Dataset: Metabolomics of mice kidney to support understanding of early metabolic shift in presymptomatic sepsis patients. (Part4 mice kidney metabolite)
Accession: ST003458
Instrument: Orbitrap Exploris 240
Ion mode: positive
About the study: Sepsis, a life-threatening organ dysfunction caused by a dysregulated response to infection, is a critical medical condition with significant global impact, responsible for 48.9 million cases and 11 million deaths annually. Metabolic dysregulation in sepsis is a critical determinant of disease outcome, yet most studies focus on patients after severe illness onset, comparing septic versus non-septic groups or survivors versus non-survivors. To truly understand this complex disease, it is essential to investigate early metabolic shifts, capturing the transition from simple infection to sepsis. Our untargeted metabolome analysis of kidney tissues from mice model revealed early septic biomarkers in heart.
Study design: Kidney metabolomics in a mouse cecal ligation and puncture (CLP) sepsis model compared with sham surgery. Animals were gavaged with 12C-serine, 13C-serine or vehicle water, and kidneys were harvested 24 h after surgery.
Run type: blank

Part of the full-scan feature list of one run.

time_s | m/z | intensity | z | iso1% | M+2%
11 | 99.964 | 4.2e4 | - | - | -
11 | 149.985 | 3.5e4 | - | - | -
11 | 151.985 | 2.7e4 | - | - | -
11 | 121.990 | 2.4e4 | - | - | -
11 | 175.026 | 2.4e4 | - | - | -
11 | 364.834 | 2.4e4 | - | - | -
12 | 79.956 | 4.9e5 | - | - | -
12 | 191.972 | 3.4e5 | - | - | -
12 | 104.963 | 3.4e5 | - | - | -
12 | 264.873 | 3.1e5 | - | - | -
12 | 263.889 | 2.3e5 | - | - | -
12 | 81.954 | 1.9e5 | - | - | -
12 | 88.968 | 1.9e5 | - | - | -
12 | 103.979 | 8.5e4 | - | - | -
12 | 278.889 | 7.5e4 | - | - | -
12 | 281.912 | 7.1e4 | - | - | -
12 | 159.982 | 7.0e4 | - | - | -
12 | 281.899 | 6.9e4 | - | - | -
12 | 145.954 | 5.8e4 | - | - | -
12 | 149.972 | 5.7e4 | - | - | -
12 | 181.987 | 5.0e4 | - | - | -
12 | 262.878 | 4.4e4 | - | - | -
12 | 205.988 | 4.4e4 | - | - | -
12 | 296.899 | 2.9e4 | - | - | -
12 | 163.112 | 2.8e4 | - | - | -
12 | 177.993 | 2.8e4 | - | - | -
12 | 146.974 | 2.7e4 | - | - | -
12 | 131.950 | 2.6e4 | - | - | -
12 | 86.953 | 2.4e4 | - | - | -
12 | 127.956 | 2.3e4 | - | - | -
12 | 129.139 | 2.3e4 | - | - | -
12 | 204.089 | 2.3e4 | - | - | -
13 | 96.982 | 2.2e5 | - | - | -
13 | 282.883 | 1.1e5 | - | - | -
13 | 98.980 | 1.0e5 | - | - | -
13 | 145.967 | 4.4e4 | - | - | -
13 | 642.865 | 3.0e4 | - | - | -
13 | 190.988 | 2.9e4 | - | - | -
13 | 378.814 | 2.2e4 | - | - | -
13 | 328.321 | 2.2e4 | - | - | -
13 | 417.840 | 1.4e5 | 1 | 21 | -
13 | 488.822 | 3.1e4 | - | - | -
13 | 261.894 | 2.8e4 | - | - | -
13 | 171.033 | 2.8e4 | - | - | -
13 | 174.136 | 2.8e4 | - | - | -
14 | 399.804 | 3.2e4 | - | - | -
14 | 448.846 | 2.7e4 | - | - | -
15 | 173.029 | 2.4e5 | - | - | -
15 | 416.844 | 2.4e4 | - | - | -
15 | 172.141 | 2.4e4 | - | - | -
15 | 160.017 | 2.6e4 | - | - | -
16 | 101.060 | 3.2e4 | - | - | -
16 | 660.308 | 3.1e4 | - | - | -
16 | 227.128 | 3.1e4 | - | - | -
16 | 167.972 | 2.7e4 | - | - | -
17 | 158.017 | 7.6e4 | - | - | -
17 | 677.335 | 5.4e4 | - | - | -
17 | 258.901 | 8.2e4 | - | - | -
18 | 243.195 | 3.0e4 | - | - | -
19 | 99.044 | 2.8e4 | - | - | -
20 | 431.819 | 4.1e5 | 1 | 18 | 18
20 | 400.801 | 1.7e5 | - | - | -
20 | 429.824 | 9.8e4 | - | - | -
20 | 157.018 | 7.8e4 | - | - | -
20 | 161.010 | 6.3e4 | - | - | -
20 | 160.013 | 5.8e4 | - | - | -
20 | 81.070 | 2.7e4 | - | - | -
20 | 450.846 | 2.6e4 | - | - | -
20 | 372.257 | 2.2e4 | - | - | -
20 | 115.039 | 2.9e4 | - | - | -
22 | 271.909 | 2.9e4 | - | - | -
22 | 418.811 | 1.0e5 | - | - | -
22 | 124.059 | 2.3e4 | - | - | -
23 | 430.823 | 6.1e4 | - | - | -
26 | 467.802 | 5.2e4 | - | - | -
26 | 267.896 | 2.4e4 | - | - | -
27 | 416.816 | 2.7e4 | - | - | -
29 | 402.799 | 2.3e4 | - | - | -
30 | 460.830 | 5.9e4 | - | - | -
30 | 464.826 | 3.8e4 | - | - | -
30 | 462.825 | 2.4e5 | - | - | -
30 | 110.060 | 2.3e4 | - | - | -
31 | 398.805 | 4.5e4 | - | - | -
32 | 445.798 | 3.1e4 | - | - | -
32 | 118.966 | 1.5e5 | - | - | -
32 | 295.892 | 4.4e4 | - | - | -
32 | 482.836 | 4.1e4 | - | - | -
32 | 420.810 | 2.4e4 | - | - | -
33 | 257.917 | 3.3e4 | - | - | -
36 | 401.801 | 3.3e4 | - | - | -
37 | 505.831 | 5.3e4 | - | - | -
37 | 102.972 | 2.4e4 | - | - | -
38 | 154.982 | 4.9e4 | - | - | -
38 | 478.840 | 2.4e4 | - | - | -
41 | 171.996 | 2.2e4 | - | - | -
41 | 463.827 | 4.3e4 | - | - | -
43 | 480.836 | 9.4e4 | - | - | -
43 | 463.808 | 5.3e4 | - | - | -
43 | 461.830 | 3.7e4 | - | - | -
43 | 119.086 | 2.5e4 | - | - | -
44 | 172.992 | 1.7e5 | - | - | -
46 | 104.951 | 2.2e4 | - | - | -
47 | 90.971 | 1.2e5 | - | - | -
47 | 126.055 | 3.6e4 | - | - | -
48 | 479.854 | 2.6e4 | - | - | -
50 | 318.792 | 5.0e4 | - | - | -
51 | 484.828 | 8.7e4 | - | - | -
51 | 470.812 | 5.4e4 | - | - | -
51 | 252.897 | 5.2e4 | - | - | -
51 | 336.803 | 3.8e4 | - | - | -
52 | 381.800 | 4.2e4 | - | - | -
52 | 422.804 | 3.4e4 | - | - | -
54 | 439.785 | 2.5e4 | - | - | -
55 | 203.223 | 4.1e5 | 1 | 10 | -
55 | 129.139 | 4.9e4 | - | - | -
56 | 481.725 | 2.7e4 | - | - | -
56 | 363.790 | 4.9e4 | - | - | -
58 | 294.908 | 3.1e4 | - | - | -
59 | 176.972 | 2.8e5 | - | - | -
59 | 134.961 | 3.5e4 | - | - | -
59 | 177.972 | 2.7e4 | - | - | -
59 | 124.018 | 4.9e5 | - | - | -
59 | 250.956 | 4.3e5 | - | - | -
59 | 121.008 | 3.6e5 | - | - | -
59 | 96.024 | 2.9e5 | - | - | -
59 | 110.039 | 2.8e5 | - | - | -
59 | 222.961 | 2.8e5 | - | - | -
59 | 106.992 | 2.6e5 | - | - | -
59 | 224.927 | 2.5e5 | - | - | -
59 | 149.002 | 2.5e5 | - | - | -
59 | 139.018 | 2.4e5 | - | - | -
59 | 152.013 | 2.4e5 | - | - | -
59 | 111.023 | 2.3e5 | - | - | -
59 | 78.013 | 1.8e5 | - | - | -
59 | 125.002 | 1.7e5 | - | - | -
59 | 97.008 | 1.6e5 | - | - | -
59 | 252.922 | 1.3e5 | - | - | -
59 | 78.997 | 1.2e5 | - | - | -
59 | 223.943 | 1.1e5 | - | - | -
59 | 138.034 | 1.1e5 | - | - | -
59 | 367.907 | 9.9e4 | - | - | -
59 | 95.040 | 8.2e4 | - | - | -
59 | 265.930 | 7.7e4 | - | - | -
59 | 125.039 | 6.8e4 | - | - | -
59 | 251.938 | 6.7e4 | - | - | -
59 | 167.013 | 6.0e4 | - | - | -
59 | 279.909 | 5.5e4 | - | - | -
59 | 93.013 | 5.1e4 | - | - | -
59 | 459.869 | 4.8e4 | - | - | -
59 | 238.943 | 4.6e4 | - | - | -
59 | 134.986 | 2.9e4 | - | - | -
59 | 442.842 | 2.6e4 | - | - | -
59 | 127.050 | 2.5e4 | - | - | -
60 | 251.914 | 3.0e4 | - | - | -
60 | 206.917 | 2.4e4 | - | - | -
61 | 76.967 | 2.6e5 | - | - | -
61 | 130.965 | 2.6e5 | - | - | -
61 | 148.977 | 2.6e5 | - | - | -
61 | 138.967 | 2.4e5 | - | - | -
61 | 102.970 | 2.3e5 | - | - | -
61 | 121.954 | 1.9e5 | - | - | -
61 | 208.955 | 1.4e5 | - | - | -
61 | 75.969 | 1.3e5 | - | - | -
61 | 116.986 | 1.1e5 | - | - | -
61 | 236.950 | 7.3e4 | - | - | -
61 | 92.962 | 7.2e4 | - | - | -
61 | 251.899 | 6.6e4 | - | - | -
61 | 230.890 | 6.4e4 | - | - | -
61 | 134.996 | 5.9e4 | - | - | -
61 | 225.944 | 5.6e4 | - | - | -
61 | 77.965 | 5.3e4 | - | - | -
61 | 266.911 | 4.2e4 | - | - | -
61 | 166.987 | 4.1e4 | - | - | -
61 | 227.939 | 3.1e4 | - | - | -
61 | 88.952 | 2.9e4 | - | - | -
61 | 330.337 | 2.9e4 | - | - | -
61 | 91.964 | 2.8e4 | - | - | -
61 | 137.970 | 2.1e5 | - | - | -
61 | 248.901 | 1.9e5 | - | - | -
61 | 266.887 | 1.4e5 | - | - | -
61 | 136.986 | 1.3e5 | - | - | -
61 | 139.965 | 9.2e4 | - | - | -
61 | 287.896 | 6.5e4 | - | - | -
61 | 92.996 | 6.2e4 | - | - | -
61 | 138.981 | 6.2e4 | - | - | -
61 | 265.889 | 6.1e4 | - | - | -
61 | 93.980 | 5.6e4 | - | - | -
61 | 284.898 | 5.5e4 | - | - | -
61 | 267.871 | 5.2e4 | - | - | -
61 | 266.874 | 3.7e4 | - | - | -
61 | 283.900 | 3.2e4 | - | - | -
61 | 284.884 | 2.2e4 | - | - | -
65 | 115.037 | 3.7e5 | - | - | -
65 | 304.894 | 3.2e5 | - | - | -
65 | 158.964 | 2.9e5 | - | - | -
65 | 189.073 | 2.8e5 | 1 | 8 | -
65 | 236.907 | 1.5e5 | - | - | -
65 | 236.072 | 1.2e5 | - | - | -
65 | 140.068 | 1.0e5 | - | - | -
65 | 168.919 | 8.5e4 | - | - | -
65 | 173.078 | 6.6e4 | - | - | -
65 | 255.157 | 5.2e4 | - | - | -
65 | 125.032 | 5.1e4 | - | - | -
65 | 187.058 | 4.6e4 | - | - | -
65 | 450.825 | 4.4e4 | - | - | -
65 | 382.837 | 4.1e4 | - | - | -
65 | 83.022 | 4.1e4 | - | - | -
65 | 129.052 | 3.7e4 | - | - | -
65 | 253.910 | 3.3e4 | - | - | -
65 | 217.106 | 2.7e4 | - | - | -
65 | 306.894 | 2.3e4 | - | - | -
65 | 309.131 | 2.2e4 | - | - | -
66 | 203.053 | 2.9e4 | - | - | -
66 | 347.954 | 2.8e4 | - | - | -
66 | 185.042 | 2.7e4 | - | - | -
67 | 269.976 | 6.1e4 | - | - | -
67 | 407.921 | 5.4e4 | - | - | -
67 | 80.948 | 3.8e4 | - | - | -
67 | 294.866 | 2.9e4 | - | - | -
67 | 329.943 | 8.0e4 | - | - | -
67 | 90.948 | 7.4e4 | - | - | -
67 | 144.997 | 5.3e4 | - | - | -
67 | 107.974 | 4.5e4 | - | - | -
68 | 144.013 | 3.0e4 | - | - | -
68 | 172.008 | 2.6e4 | - | - | -
70 | 252.144 | 4.2e4 | - | - | -
70 | 79.956 | 1.2e5 | - | - | -
70 | 96.982 | 6.6e4 | - | - | -
71 | 431.818 | 2.6e4 | - | - | -
72 | 98.980 | 3.1e4 | - | - | -
72 | 158.977 | 2.3e4 | - | - | -
73 | 72.937 | 6.6e4 | - | - | -
73 | 135.081 | 3.2e5 | - | - | -
73 | 88.076 | 3.1e5 | - | - | -
73 | 114.072 | 1.8e5 | 1 | 15 | -
73 | 150.093 | 1.8e5 | - | - | -
73 | 107.086 | 1.0e5 | - | - | -
73 | 253.017 | 9.9e4 | - | - | -
73 | 194.100 | 9.3e4 | - | - | -
73 | 152.086 | 8.8e4 | - | - | -
73 | 88.069 | 5.5e4 | - | - | -
73 | 89.076 | 4.5e4 | - | - | -
73 | 149.097 | 4.4e4 | - | - | -
73 | 314.314 | 3.2e4 | - | - | -
73 | 115.039 | 2.4e4 | - | - | -
73 | 258.251 | 2.3e4 | - | - | -
74 | 97.040 | 3.0e4 | - | - | -
74 | 309.871 | 2.2e4 | - | - | -
75 | 265.889 | 3.5e4 | - | - | -
76 | 164.092 | 1.1e5 | - | - | -
76 | 164.948 | 5.7e4 | - | - | -
76 | 363.790 | 4.9e4 | - | - | -
76 | 505.831 | 4.7e4 | - | - | -
76 | 87.968 | 4.7e4 | - | - | -
76 | 168.065 | 4.4e4 | - | - | -
76 | 262.877 | 3.5e4 | - | - | -
76 | 485.811 | 3.4e4 | - | - | -
76 | 294.884 | 3.2e4 | - | - | -
76 | 239.106 | 2.9e4 | - | - | -
76 | 136.953 | 7.8e4 | - | - | -
76 | 470.812 | 4.0e4 | - | - | -
76 | 181.951 | 3.8e4 | - | - | -
76 | 180.967 | 3.1e4 | - | - | -
76 | 281.876 | 2.8e4 | - | - | -
76 | 422.804 | 2.7e4 | - | - | -
76 | 445.798 | 2.5e4 | - | - | -
76 | 398.805 | 2.3e4 | - | - | -
76 | 133.974 | 2.2e4 | - | - | -
77 | 462.825 | 1.9e5 | - | - | -
77 | 174.093 | 6.1e4 | - | - | -
77 | 192.104 | 4.5e4 | - | - | -
77 | 464.723 | 3.6e4 | - | - | -
77 | 121.105 | 3.5e4 | - | - | -
77 | 261.894 | 2.3e4 | - | - | -
78 | 480.836 | 7.5e4 | 1 | 12 | 55
78 | 160.097 | 4.0e4 | - | - | -
79 | 400.800 | 8.3e4 | 1 | 23 | -
79 | 81.954 | 6.2e4 | - | - | -
79 | 463.809 | 5.3e4 | - | - | -
79 | 389.808 | 2.5e4 | - | - | -
79 | 252.897 | 6.8e4 | - | - | -
79 | 164.128 | 5.7e4 | - | - | -
79 | 460.830 | 5.5e4 | - | - | -
79 | 418.811 | 5.1e4 | - | - | -
79 | 97.966 | 4.2e4 | - | - | -
79 | 246.862 | 4.0e4 | - | - | -
79 | 463.827 | 3.6e4 | - | - | -
79 | 137.046 | 3.6e4 | - | - | -
79 | 142.165 | 3.1e4 | - | - | -
79 | 464.826 | 3.0e4 | - | - | -
79 | 481.725 | 2.6e4 | - | - | -
79 | 488.822 | 2.4e4 | - | - | -
80 | 282.883 | 1.0e5 | - | - | -
80 | 484.828 | 8.0e4 | - | - | -
80 | 318.792 | 4.4e4 | - | - | -
80 | 481.819 | 4.3e4 | - | - | -
80 | 336.803 | 3.9e4 | - | - | -
80 | 467.802 | 3.7e4 | - | - | -
80 | 461.830 | 2.9e4 | - | - | -
81 | 117.946 | 2.2e4 | - | - | -
82 | 115.037 | 4.0e5 | - | - | -
82 | 192.980 | 2.8e5 | - | - | -
83 | 118.943 | 2.3e5 | - | - | -
84 | 73.969 | 4.8e5 | - | - | -
84 | 85.028 | 4.4e5 | - | - | -
84 | 203.086 | 3.7e5 | - | - | -
84 | 68.130 | 3.1e5 | - | - | -
84 | 66.116 | 2.3e5 | - | - | -
84 | 193.151 | 2.3e5 | - | - | -
84 | 68.129 | 2.1e5 | - | - | -
84 | 66.115 | 1.8e5 | - | - | -
84 | 90.055 | 8.8e4 | - | - | -
85 | 114.066 | 1.4e5 | - | - | -
86 | 88.076 | 2.3e5 | - | - | -
86 | 131.118 | 9.9e4 | - | - | -
86 | 104.107 | 7.2e4 | - | - | -
87 | 113.060 | 1.8e5 | - | - | -
87 | 204.089 | 2.3e4 | - | - | -
88 | 252.144 | 1.3e5 | - | - | -
88 | 74.953 | 4.9e4 | - | - | -
88 | 123.055 | 2.7e5 | 1 | 9 | -
88 | 88.076 | 2.3e5 | - | - | -
88 | 300.290 | 3.2e4 | - | - | -
88 | 115.039 | 2.7e4 | - | - | -
89 | 166.050 | 2.4e4 | - | - | -
90 | 81.954 | 5.3e4 | - | - | -
90 | 178.107 | 4.8e4 | - | - | -
91 | 280.905 | 3.3e4 | - | - | -
91 | 136.953 | 6.8e4 | - | - | -
92 | 235.894 | 2.4e4 | - | - | -
93 | 462.825 | 3.5e5 | 1 | 17 | 17
93 | 177.956 | 2.0e5 | - | - | -
93 | 134.961 | 1.6e5 | - | - | -
93 | 114.066 | 1.2e5 | - | - | -
93 | 112.050 | 1.0e5 | - | - | -
93 | 400.801 | 9.2e4 | 1 | 20 | 18
93 | 418.811 | 6.8e4 | - | - | -
93 | 96.982 | 6.4e4 | - | - | -
93 | 175.988 | 5.5e4 | - | - | -
93 | 281.876 | 3.9e4 | - | - | -
93 | 98.980 | 3.6e4 | - | - | -
93 | 178.956 | 3.0e4 | - | - | -
93 | 398.805 | 2.5e4 | - | - | -
93 | 439.785 | 2.5e4 | - | - | -
93 | 271.897 | 2.3e4 | - | - | -
93 | 162.956 | 4.9e5 | - | - | -
93 | 252.144 | 2.2e5 | - | - | -
93 | 163.940 | 2.0e5 | - | - | -
93 | 172.992 | 1.7e5 | - | - | -
93 | 484.828 | 1.7e5 | 1 | 11 | 16
93 | 480.836 | 1.4e5 | 1 | 13 | 65
93 | 90.971 | 1.3e5 | - | - | -
93 | 470.812 | 1.1e5 | - | - | -
93 | 252.897 | 1.0e5 | - | - | -
93 | 72.961 | 9.6e4 | - | - | -
93 | 463.809 | 9.1e4 | - | - | -
93 | 322.879 | 8.9e4 | - | - | -
93 | 460.830 | 7.7e4 | - | - | -
93 | 505.831 | 7.3e4 | - | - | -
93 | 485.811 | 7.0e4 | - | - | -
93 | 467.802 | 6.9e4 | - | - | -
93 | 181.951 | 6.5e4 | - | - | -
93 | 488.822 | 6.2e4 | - | - | -
93 | 381.800 | 6.0e4 | - | - | -
93 | 363.790 | 6.0e4 | - | - | -
93 | 146.937 | 5.9e4 | - | - | -
93 | 481.819 | 5.5e4 | - | - | -
93 | 461.830 | 5.4e4 | - | - | -
93 | 471.796 | 5.3e4 | - | - | -
93 | 144.102 | 4.7e4 | - | - | -
93 | 279.884 | 4.7e4 | - | - | -
93 | 154.982 | 4.4e4 | - | - | -
93 | 94.065 | 4.3e4 | - | - | -
93 | 144.997 | 4.3e4 | - | - | -
93 | 445.798 | 4.2e4 | - | - | -
93 | 309.871 | 3.8e4 | - | - | -
93 | 180.967 | 3.7e4 | - | - | -
93 | 389.808 | 3.5e4 | - | - | -
93 | 478.840 | 3.3e4 | - | - | -
93 | 160.961 | 3.3e4 | - | - | -
93 | 408.787 | 3.1e4 | - | - | -
93 | 276.873 | 3.1e4 | - | - | -
93 | 489.806 | 3.0e4 | - | - | -
93 | 280.890 | 3.0e4 | - | - | -
93 | 172.008 | 2.9e4 | - | - | -
93 | 214.107 | 2.8e4 | - | - | -
93 | 465.807 | 2.8e4 | - | - | -
93 | 145.954 | 2.8e4 | - | - | -
93 | 487.838 | 2.7e4 | - | - | -
93 | 466.819 | 2.7e4 | - | - | -
93 | 145.930 | 2.7e4 | - | - | -
93 | 135.945 | 2.4e4 | - | - | -
93 | 483.817 | 2.3e4 | - | - | -
94 | 116.962 | 3.8e4 | - | - | -
94 | 177.972 | 2.8e4 | - | - | -
94 | 109.101 | 2.7e4 | - | - | -
99 | 103.050 | 4.7e4 | - | - | -
100 | 150.112 | 5.6e4 | - | - | -
102 | 203.223 | 9.2e4 | - | - | -
107 | 174.112 | 5.2e4 | - | - | -
